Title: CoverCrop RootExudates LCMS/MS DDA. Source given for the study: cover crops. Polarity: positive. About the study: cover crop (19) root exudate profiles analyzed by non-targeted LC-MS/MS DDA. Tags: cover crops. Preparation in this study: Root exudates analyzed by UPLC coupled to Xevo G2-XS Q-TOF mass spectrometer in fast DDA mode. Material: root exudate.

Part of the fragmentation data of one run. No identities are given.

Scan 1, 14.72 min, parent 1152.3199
[355.0591 25]
[560.5065 22]
[566.2636 29]
[740.8784 38]
[1085.9733 21]
[1152.3127 100]

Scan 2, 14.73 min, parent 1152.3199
[214.8556 46]
[567.9156 100]
[702.7941 54]
[765.9703 51]
[871.5126 64]
[1067.9182 97]
[1071.8141 51]

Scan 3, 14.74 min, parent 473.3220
[312.1345 41]
[471.3867 100]

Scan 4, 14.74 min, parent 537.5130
[184.9803 4]
[281.3000 44]
[282.2719 38]
[282.2863 100]
[283.2777 11]
[283.2950 7]
[299.3078 68]
[306.3500 6]
[309.2710 4]
[310.3192 4]
[366.9948 6]

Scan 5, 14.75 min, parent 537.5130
[254.2532 5]
[281.2912 29]
[282.2797 100]
[299.3055 27]
[300.3170 10]
[327.3471 7]

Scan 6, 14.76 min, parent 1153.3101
[733.4570 6]
[772.6384 14]
[1070.9802 11]
[1108.3640 7]
[1153.3060 100]

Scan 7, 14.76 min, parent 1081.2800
[575.9737 6]
[692.3090 9]
[912.8476 11]
[912.9506 10]
[985.7046 7]
[1060.7051 7]
[1081.2854 100]

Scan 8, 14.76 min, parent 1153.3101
[400.1320 44]
[564.1521 44]
[1089.6680 80]
[1125.6453 100]

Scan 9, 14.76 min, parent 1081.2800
[393.1627 7]
[543.5466 13]
[560.5165 7]
[855.0707 11]
[1081.2933 100]

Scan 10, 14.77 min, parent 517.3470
[168.1519 56]
[215.0015 56]
[263.0955 100]
[301.1784 86]
[321.2478 64]
[345.1293 50]
[463.1482 50]
[475.0011 53]

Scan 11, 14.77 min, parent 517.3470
[275.1940 83]
[281.0576 83]
[287.0716 79]
[317.1175 100]
[477.4138 75]

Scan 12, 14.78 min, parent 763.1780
[149.0582 5]
[206.1381 6]
[283.0470 10]
[289.0927 4]
[345.0101 5]
[355.0698 4]
[385.1512 5]
[392.3970 6]
[465.9322 8]
[469.4073 4]
[553.3363 5]
[630.9706 5]
[671.5134 7]
[763.1698 100]

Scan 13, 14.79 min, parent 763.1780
[97.0971 4]
[223.0901 10]
[282.0532 4]
[341.0161 4]
[473.2883 4]
[474.4617 3]
[508.0957 4]
[508.2559 4]
[561.4062 5]
[573.3948 4]
[582.8813 4]
[677.5714 5]
[763.1666 37]
[763.1854 100]

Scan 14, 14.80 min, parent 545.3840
[203.0697 64]
[214.0816 64]
[218.0701 56]
[244.1361 53]
[294.1541 50]
[341.9752 100]
[392.8871 53]
[489.3292 83]

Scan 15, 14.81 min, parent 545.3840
[127.0725 14]
[181.0223 25]
[335.0556 17]
[380.9032 28]
[456.4001 21]
[461.1378 13]
[499.2805 18]
[526.6141 14]
[545.3858 100]

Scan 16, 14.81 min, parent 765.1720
[233.1774 5]
[283.0414 4]
[369.1079 5]
[375.4351 4]
[451.0484 7]
[487.2527 5]
[512.1035 6]
[704.1669 4]
[722.9847 9]
[748.1916 5]
[765.1741 100]

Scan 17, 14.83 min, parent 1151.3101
[215.1156 63]
[356.0715 48]
[357.0580 40]
[357.7510 77]
[358.0785 42]
[371.0930 44]
[431.0811 75]
[431.1024 100]
[445.1201 40]
[448.1136 38]
[521.1404 56]
[795.4930 42]
[898.2280 56]
[1147.0060 40]

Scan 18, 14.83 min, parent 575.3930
[227.1351 9]
[269.0677 13]
[269.0849 18]
[281.0562 14]
[400.2729 12]
[500.2679 15]
[535.2449 11]
[575.3904 100]

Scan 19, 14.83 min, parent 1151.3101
[325.2349 51]
[357.0753 39]
[387.1677 47]
[389.1192 45]
[432.0826 43]
[445.1288 100]
[447.1223 51]
[448.1165 75]
[694.1228 41]
[770.8384 39]
[788.1366 55]
[873.7065 57]
[963.4505 49]
[1109.9448 39]

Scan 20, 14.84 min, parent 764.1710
[208.0359 2]
[286.0463 3]
[335.6678 2]
[369.1375 3]
[371.3480 2]
[402.3025 2]
[508.4781 3]
[553.3591 2]
[553.9621 3]
[652.4374 3]
[724.9739 4]
[738.4941 3]
[747.5062 3]
[764.1803 100]

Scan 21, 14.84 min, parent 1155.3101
[437.1026 81]
[566.1385 44]
[775.2668 100]
[777.4062 42]
[1134.8662 42]

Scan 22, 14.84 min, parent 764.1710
[209.0290 2]
[223.0838 3]
[285.0491 3]
[333.2495 5]
[357.0685 3]
[357.0853 4]
[371.0851 3]
[431.0884 3]
[472.8203 4]
[540.9404 2]
[643.1341 2]
[709.4497 2]
[747.3427 2]
[764.1806 100]

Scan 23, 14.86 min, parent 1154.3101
[793.6917 18]
[1112.9827 19]
[1154.3149 100]

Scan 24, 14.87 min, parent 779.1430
[187.1484 87]
[265.0976 50]
[360.1012 63]
[515.3787 63]
[529.8909 53]
[611.3978 63]
[739.4571 100]

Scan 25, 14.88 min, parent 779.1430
[281.0656 84]
[371.1987 76]
[381.0457 39]
[418.9803 100]
[422.9370 63]
[443.0074 37]
[476.3561 49]
[607.3807 67]
[705.5721 39]

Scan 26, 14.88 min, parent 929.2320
[217.0896 2]
[282.0670 2]
[359.0590 2]
[430.0849 1]
[431.0816 1]
[432.1006 2]
[493.4636 2]
[712.3200 1]
[744.3602 1]
[756.5896 1]
[760.5110 1]
[846.0529 1]
[861.6520 1]
[929.2287 100]

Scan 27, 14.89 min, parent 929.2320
[223.0612 1]
[262.2082 1]
[301.0697 1]
[346.0219 1]
[357.0912 1]
[374.0980 1]
[432.0859 1]
[447.1252 1]
[575.3467 1]
[597.8314 1]
[710.1310 1]
[788.6162 1]
[918.2148 1]
[929.2264 100]

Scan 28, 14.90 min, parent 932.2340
[446.2768 1]
[649.2856 2]
[651.2061 1]
[891.9884 1]
[932.2201 100]

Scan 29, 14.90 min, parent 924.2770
[281.0508 26]
[341.0215 12]
[355.0680 49]
[356.0745 15]
[371.1038 100]
[372.1040 22]
[429.0879 71]
[429.1115 26]
[430.0876 11]
[445.1175 20]
[445.1359 22]
[446.1138 17]
[446.1303 16]
[503.1156 18]

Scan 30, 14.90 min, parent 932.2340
[157.1198 1]
[225.0549 1]
[312.9950 1]
[461.0838 1]
[483.2835 1]
[490.3159 1]
[584.0905 2]
[610.7827 1]
[783.4314 1]
[829.4919 1]
[840.5529 1]
[850.9835 1]
[914.5253 1]
[932.2250 100]

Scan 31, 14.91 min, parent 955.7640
[283.0472 2]
[371.1374 4]
[449.0240 3]
[775.3082 2]
[847.7338 2]
[874.9163 2]
[906.6484 2]
[955.7627 100]

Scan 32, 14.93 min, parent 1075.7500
[373.1004 23]
[415.2199 18]
[430.0878 17]
[431.0939 34]
[703.5515 13]
[759.8881 13]
[797.7405 14]
[815.9881 13]
[857.6905 13]
[907.1064 14]
[1075.7601 100]

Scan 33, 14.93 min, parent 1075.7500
[332.9589 10]
[371.1019 22]
[416.0372 18]
[447.1314 15]
[606.0959 16]
[757.8890 15]
[804.3199 10]
[811.8677 30]
[931.2358 27]
[933.2502 15]
[938.9633 17]
[1073.6111 10]
[1075.7660 100]

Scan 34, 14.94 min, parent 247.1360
[124.0876 100]
[124.0942 31]
[125.0907 6]
[148.0867 6]
[157.0958 5]
[190.9945 6]
[191.1500 4]
[207.0333 30]

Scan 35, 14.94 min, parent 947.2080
[312.3290 5]
[371.2416 5]
[381.1335 5]
[519.9881 7]
[546.9567 6]
[715.6274 6]
[804.9974 6]
[891.5107 5]
[894.9481 6]
[906.1812 7]
[947.2027 100]

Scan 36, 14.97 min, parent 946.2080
[101.0657 10]
[171.0188 13]
[235.9082 17]
[337.2059 9]
[431.0727 9]
[594.0044 10]
[605.0101 9]
[606.7862 10]
[678.9656 12]
[883.7579 10]
[898.7308 13]
[905.7727 10]
[946.1961 100]
[946.2192 40]

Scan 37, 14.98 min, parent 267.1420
[98.9848 100]
[98.9933 27]
[108.0225 11]
[122.0676 4]
[177.0550 5]
[223.1352 5]
[252.1659 5]

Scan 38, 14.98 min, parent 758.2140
[221.0853 13]
[281.0515 100]
[282.0525 14]
[295.1071 5]
[341.0196 20]
[355.0699 20]
[415.0360 10]
[415.0502 5]
[416.0411 4]
[429.0884 43]
[430.0887 10]
[503.1072 45]
[504.1117 17]
[758.2213 18]

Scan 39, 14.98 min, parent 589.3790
[166.1296 39]
[177.0156 65]
[248.0937 48]
[310.9964 61]
[422.2153 74]
[438.0257 100]
[578.1364 52]

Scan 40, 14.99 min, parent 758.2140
[147.0684 7]
[207.0347 6]
[221.0852 14]
[281.0510 100]
[282.0522 14]
[341.0173 13]
[342.0217 5]
[355.0692 18]
[415.0383 13]
[429.0889 36]
[430.0884 11]
[503.1069 47]
[504.1064 15]
[758.2236 19]

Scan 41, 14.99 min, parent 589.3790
[173.1396 100]
[341.9280 54]
[345.1729 73]
[421.2206 73]
[433.0260 66]
[477.0380 71]
[478.2688 49]
[543.3500 78]
[543.4295 59]
[578.2461 46]

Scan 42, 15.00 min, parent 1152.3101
[355.0767 47]
[371.0871 33]
[373.1007 45]
[375.1147 50]
[448.9080 100]
[669.1680 33]
[693.4543 30]
[758.9503 40]
[798.7487 33]
[953.2202 35]

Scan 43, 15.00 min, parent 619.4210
[299.0469 100]
[317.1796 77]
[408.2015 77]
[532.3559 77]
[539.2192 69]
[575.3815 88]

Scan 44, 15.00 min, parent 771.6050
[409.3217 6]
[515.2573 7]
[646.9737 4]
[684.4860 4]
[690.9559 4]
[744.0818 4]
[771.6076 100]

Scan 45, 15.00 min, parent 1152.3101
[225.0729 51]
[296.1061 57]
[373.1033 60]
[580.1507 77]
[586.0547 57]
[757.8818 54]
[770.1270 60]
[810.5744 100]
[1131.1250 83]
[1132.0234 51]

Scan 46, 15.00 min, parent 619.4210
[71.0845 47]
[152.0686 50]
[292.2227 100]
[320.9658 50]
[365.9930 75]
[607.9190 45]

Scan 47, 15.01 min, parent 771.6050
[195.1035 5]
[219.1355 6]
[270.2009 5]
[341.0175 4]
[365.8714 4]
[449.0110 5]
[599.4995 6]
[695.9042 3]
[771.6154 100]

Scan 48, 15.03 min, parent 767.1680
[240.0819 7]
[259.9231 8]
[269.2713 6]
[282.0521 6]
[429.0829 7]
[445.2796 7]
[467.3824 7]
[518.1989 6]
[547.3005 5]
[686.1677 5]
[727.4872 10]
[767.1736 100]

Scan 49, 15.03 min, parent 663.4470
[158.9693 23]
[408.1264 18]
[418.2528 25]
[495.2829 62]
[506.7351 21]
[551.3312 19]
[591.6346 23]
[601.3645 100]
[607.3908 19]
[628.3101 19]

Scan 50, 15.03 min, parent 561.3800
[277.1361 4]
[385.1878 5]
[501.9412 7]
[515.2967 5]
[561.3883 100]

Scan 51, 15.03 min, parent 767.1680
[164.9298 12]
[332.9597 7]
[379.1715 6]
[467.2018 5]
[476.9996 5]
[551.7040 6]
[617.9077 9]
[710.4443 8]
[749.7801 6]
[767.1779 100]

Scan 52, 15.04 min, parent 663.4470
[123.9441 31]
[317.1624 39]
[360.0735 25]
[412.3879 25]
[420.2696 25]
[511.4494 32]
[537.2662 31]
[551.3279 28]
[552.3232 67]
[607.3979 100]
[618.3969 28]

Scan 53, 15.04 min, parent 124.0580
[66.0293 17]
[66.0351 29]
[80.0511 20]
[83.0582 100]
[107.0586 48]
[108.0601 30]
[109.0686 16]
[110.0741 17]

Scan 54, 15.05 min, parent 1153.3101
[375.1158 69]
[767.4971 67]
[769.8594 100]
[847.8015 72]
[941.0420 61]
[1092.0310 56]

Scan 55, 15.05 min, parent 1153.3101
[507.0861 4]
[585.9965 4]
[650.2887 5]
[793.1672 18]
[901.0708 4]
[1000.9226 5]
[1005.2335 5]
[1062.6587 4]
[1139.0438 4]
[1153.3025 100]

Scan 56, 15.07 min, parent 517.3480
[169.0901 91]
[191.1052 87]
[230.9213 100]
[259.1234 78]

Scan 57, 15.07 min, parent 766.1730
[216.9232 65]
[237.1034 44]
[281.0452 49]
[371.0709 42]
[432.9618 95]
[433.0923 56]
[479.4465 46]
[535.1390 77]
[569.4301 65]
[581.7953 46]
[597.2551 42]
[699.9164 46]
[721.4850 100]

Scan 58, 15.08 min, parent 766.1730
[211.0080 3]
[281.0487 2]
[426.1214 7]
[466.2841 2]
[467.3713 8]
[473.3134 4]
[494.3739 2]
[562.8323 3]
[623.7056 2]
[683.9579 3]
[766.1774 100]

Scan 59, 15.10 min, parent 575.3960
[133.0793 98]
[155.0129 100]
[355.1507 47]
[371.1161 57]
[391.2155 43]
[411.0303 55]
[415.6883 67]

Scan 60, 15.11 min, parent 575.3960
[73.0265 37]
[98.9837 37]
[159.2006 63]
[177.0226 43]
[219.1053 46]
[220.9771 52]
[246.1286 35]
[271.0255 100]
[321.1097 48]
[375.1905 61]
[407.3126 33]
[409.2328 44]
[490.8897 52]

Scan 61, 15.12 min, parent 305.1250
[145.0251 53]
[217.0737 53]
[265.1716 100]

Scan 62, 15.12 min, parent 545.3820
[164.0380 31]
[265.9814 28]
[346.2389 28]
[363.8076 26]
[377.2209 26]
[421.2446 100]
[456.3093 28]
[499.3266 44]
[500.2875 57]
[545.3743 41]

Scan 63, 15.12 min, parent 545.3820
[132.0780 24]
[139.9135 20]
[487.3406 20]
[527.3258 18]
[529.5175 36]
[545.3890 100]

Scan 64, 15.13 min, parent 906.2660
[221.0744 8]
[221.0836 9]
[341.0217 8]
[355.0648 24]
[355.0799 18]
[429.0935 100]
[429.1068 36]
[430.0804 17]
[431.0849 8]
[504.1102 10]
[504.1279 20]
[652.1674 15]
[847.4921 9]
[906.2723 23]

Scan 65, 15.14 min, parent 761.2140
[208.0292 18]
[221.0892 20]
[281.0556 100]
[282.0498 29]
[282.0651 28]
[283.0515 48]
[357.0748 20]
[430.0894 26]
[431.0957 42]
[433.0949 17]
[504.1198 26]
[505.1044 29]
[505.1227 20]
[761.2216 42]

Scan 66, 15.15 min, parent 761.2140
[221.0878 13]
[281.0566 45]
[282.0518 33]
[283.0522 100]
[284.0564 28]
[343.0184 20]
[355.0810 14]
[357.0698 15]
[417.0557 14]
[429.1003 19]
[431.0922 29]
[504.1021 34]
[505.1147 57]
[761.2122 26]

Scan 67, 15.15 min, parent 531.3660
[158.9709 20]
[247.0373 12]
[461.3300 9]
[503.3122 12]
[531.3661 100]

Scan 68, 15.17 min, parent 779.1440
[374.0840 74]
[380.1128 54]
[387.2353 100]
[480.3756 57]
[494.1723 60]
[559.5012 69]
[637.9648 63]

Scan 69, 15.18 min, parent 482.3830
[89.0583 6]
[133.0811 6]
[149.0546 7]
[177.1167 6]
[211.1360 8]
[225.0433 6]
[237.1217 6]
[283.1764 6]
[437.2196 6]
[441.2663 6]
[441.2919 100]
[441.3123 18]
[442.2859 5]
[442.3001 5]

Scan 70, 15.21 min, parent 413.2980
[154.0084 100]
[161.0237 36]
[172.9277 54]
[178.0611 36]
[217.1092 40]
[261.1287 38]
[282.9183 56]
[299.1092 40]
[301.1125 36]
[302.0771 40]
[367.1469 62]
[372.9915 36]
[373.1852 42]

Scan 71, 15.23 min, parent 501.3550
[107.0863 45]
[120.0813 60]
[134.0625 43]
[135.0784 50]
[158.9671 43]
[165.0348 48]
[221.1523 55]
[263.0961 45]
[277.1588 43]
[314.9101 48]
[438.6878 100]
[455.3445 64]

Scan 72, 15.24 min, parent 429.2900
[106.0685 25]
[113.0973 20]
[121.1016 31]
[153.0544 25]
[184.9798 20]
[194.9679 56]
[203.0582 23]
[244.1864 100]
[259.0948 20]
[285.1733 34]

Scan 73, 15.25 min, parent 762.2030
[221.0862 23]
[222.0918 26]
[281.0429 21]
[285.0642 75]
[335.2213 27]
[355.0725 21]
[357.0730 22]
[381.1069 50]
[431.0839 30]
[432.0872 23]
[433.0958 22]
[484.4604 26]
[505.1086 100]
[508.1064 23]

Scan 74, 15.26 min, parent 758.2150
[207.0344 13]
[221.0843 8]
[281.0525 100]
[282.0587 11]
[341.0212 7]
[355.0663 11]
[415.0350 19]
[415.0470 8]
[429.0834 39]
[429.1018 23]
[430.0951 11]
[503.0968 18]
[503.1195 31]
[504.1054 11]

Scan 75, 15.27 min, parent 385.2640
[107.9661 73]
[134.0670 67]
[152.1137 37]
[164.9263 57]
[225.9951 84]
[251.0934 41]
[274.9317 55]
[278.2350 61]
[339.1784 100]

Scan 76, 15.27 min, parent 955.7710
[576.0150 6]
[612.5826 5]
[657.4922 6]
[667.9217 10]
[776.5388 6]
[870.9429 8]
[872.9397 5]
[910.7270 6]
[923.2004 5]
[929.5812 5]
[955.7628 100]

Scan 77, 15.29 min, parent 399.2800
[87.0402 33]
[127.9871 34]
[171.0190 48]
[192.0990 46]
[217.1104 33]
[226.9760 30]
[230.0730 30]
[263.1355 100]
[271.2307 33]
[381.1438 30]

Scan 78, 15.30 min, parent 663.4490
[235.0840 29]
[273.1166 53]
[307.0383 31]
[409.9982 29]
[426.7678 29]
[470.1759 42]
[495.2811 39]
[533.0300 32]
[551.3350 31]
[552.3127 40]
[561.1045 56]
[605.4165 31]
[608.4036 100]
[624.4246 34]

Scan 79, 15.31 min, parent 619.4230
[158.0518 72]
[195.1140 76]
[219.0647 72]
[426.2044 72]
[442.2827 100]
[575.2150 84]
[602.3373 80]

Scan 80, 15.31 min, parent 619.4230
[223.0875 100]
[289.1461 40]
[451.2448 42]
[573.4146 49]
[591.0094 47]

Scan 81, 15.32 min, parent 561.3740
[141.0966 35]
[188.0459 35]
[195.1266 39]
[219.2510 39]
[273.1609 35]
[295.7964 53]
[331.1186 37]
[337.1571 73]
[503.4581 53]
[516.3065 100]

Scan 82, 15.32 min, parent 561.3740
[133.0851 100]
[138.0261 76]
[324.1191 97]

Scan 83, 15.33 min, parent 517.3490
[107.9721 73]
[136.9591 85]
[243.1706 55]
[287.1595 55]
[394.1702 100]
[427.1414 64]
[500.1082 79]

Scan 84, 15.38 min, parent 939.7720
[301.0746 4]
[593.5010 4]
[613.3154 4]
[632.9362 5]
[827.1035 4]
[881.6887 4]
[939.7657 100]

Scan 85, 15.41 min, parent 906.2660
[221.0887 15]
[221.0970 15]
[281.0497 12]
[281.0642 14]
[355.0672 30]
[355.0816 41]
[429.0786 36]
[429.0948 100]
[429.1202 14]
[430.0866 25]
[430.1099 12]
[503.1122 10]
[503.1258 15]
[906.2646 11]

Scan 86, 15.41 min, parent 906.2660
[111.0835 19]
[207.0310 6]
[221.0851 18]
[281.0520 11]
[281.1661 6]
[355.0696 45]
[429.0892 100]
[430.0745 7]
[430.0879 25]
[430.1108 8]
[489.0602 7]
[824.9625 8]
[853.1678 6]
[906.2663 39]

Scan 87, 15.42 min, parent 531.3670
[74.0983 65]
[210.0090 65]
[256.2683 79]
[267.0234 69]
[269.1272 62]
[360.7693 100]
[380.0778 83]
[417.1943 79]
[513.0866 97]

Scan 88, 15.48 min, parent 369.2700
[90.9796 50]
[149.0598 100]
[160.0814 47]
[163.1128 53]
[197.0715 33]
[207.0938 45]
[217.0838 35]
[233.1522 48]
[236.1686 35]
[245.1171 47]
[250.1528 33]
[285.1027 35]
[307.1945 33]
[338.2101 35]

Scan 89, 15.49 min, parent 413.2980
[189.0105 67]
[192.1154 67]
[217.1045 74]
[221.0771 78]
[287.1585 78]
[325.1448 89]
[326.9658 70]
[361.2380 70]
[396.1742 100]

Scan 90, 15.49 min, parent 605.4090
[111.1210 20]
[213.0591 16]
[387.3712 16]
[425.0368 15]
[508.1280 15]
[564.9305 15]
[605.4053 100]

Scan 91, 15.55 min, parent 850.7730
[481.7424 6]
[496.3254 7]
[554.4391 7]
[577.6244 7]
[636.0232 6]
[659.2508 7]
[740.9782 10]
[810.9935 6]
[823.5283 9]
[850.7745 100]
